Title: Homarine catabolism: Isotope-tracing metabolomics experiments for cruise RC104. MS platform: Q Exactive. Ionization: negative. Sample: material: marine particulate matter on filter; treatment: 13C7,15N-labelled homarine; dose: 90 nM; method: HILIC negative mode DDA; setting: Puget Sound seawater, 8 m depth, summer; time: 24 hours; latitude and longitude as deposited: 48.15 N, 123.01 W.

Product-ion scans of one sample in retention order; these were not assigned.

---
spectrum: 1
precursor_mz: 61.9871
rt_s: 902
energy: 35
peak_mz: [61.9872,61.9952]
abundance: [999,290]

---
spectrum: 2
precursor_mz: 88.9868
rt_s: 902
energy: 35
peak_mz: [60.9919,62.0026,72.8922,72.9808,72.9838,85.9830,88.9868]
abundance: [999,30,29,28,29,29,631]

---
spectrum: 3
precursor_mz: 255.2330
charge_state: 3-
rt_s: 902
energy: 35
peak_mz: [156.9259,174.9367,223.3197,236.8835,255.2330]
abundance: [10,44,7,43,999]

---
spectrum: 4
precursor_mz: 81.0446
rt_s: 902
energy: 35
peak_mz: [64.0181,65.0133,78.9578,81.0446]
abundance: [49,178,24,999]

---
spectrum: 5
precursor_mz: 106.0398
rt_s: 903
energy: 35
peak_mz: [51.9305,59.9953,64.0181,65.0133,72.9837,77.0375,90.9196,106.0399]
abundance: [5,11,105,132,5,5,5,999]

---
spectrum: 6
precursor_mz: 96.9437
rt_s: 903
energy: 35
peak_mz: [79.9562]
abundance: [999]

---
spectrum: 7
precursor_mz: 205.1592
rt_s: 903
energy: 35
peak_mz: [189.1280,205.1594]
abundance: [10,999]

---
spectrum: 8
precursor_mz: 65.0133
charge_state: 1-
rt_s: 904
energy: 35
peak_mz: [64.0054,64.9691,65.0133]
abundance: [23,11,999]

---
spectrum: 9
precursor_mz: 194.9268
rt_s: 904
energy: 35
peak_mz: [96.9589,194.9271]
abundance: [999,14]

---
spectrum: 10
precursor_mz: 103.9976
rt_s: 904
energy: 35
peak_mz: [51.1819,60.0079,72.5953,72.6231,76.0069,95.5465]
abundance: [55,999,81,76,68,66]

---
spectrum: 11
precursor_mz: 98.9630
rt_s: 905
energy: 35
peak_mz: [81.9520,98.9629]
abundance: [225,999]

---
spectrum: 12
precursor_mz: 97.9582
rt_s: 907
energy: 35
peak_mz: [80.9556,80.9604,81.9520,97.9584]
abundance: [38,7,16,999]
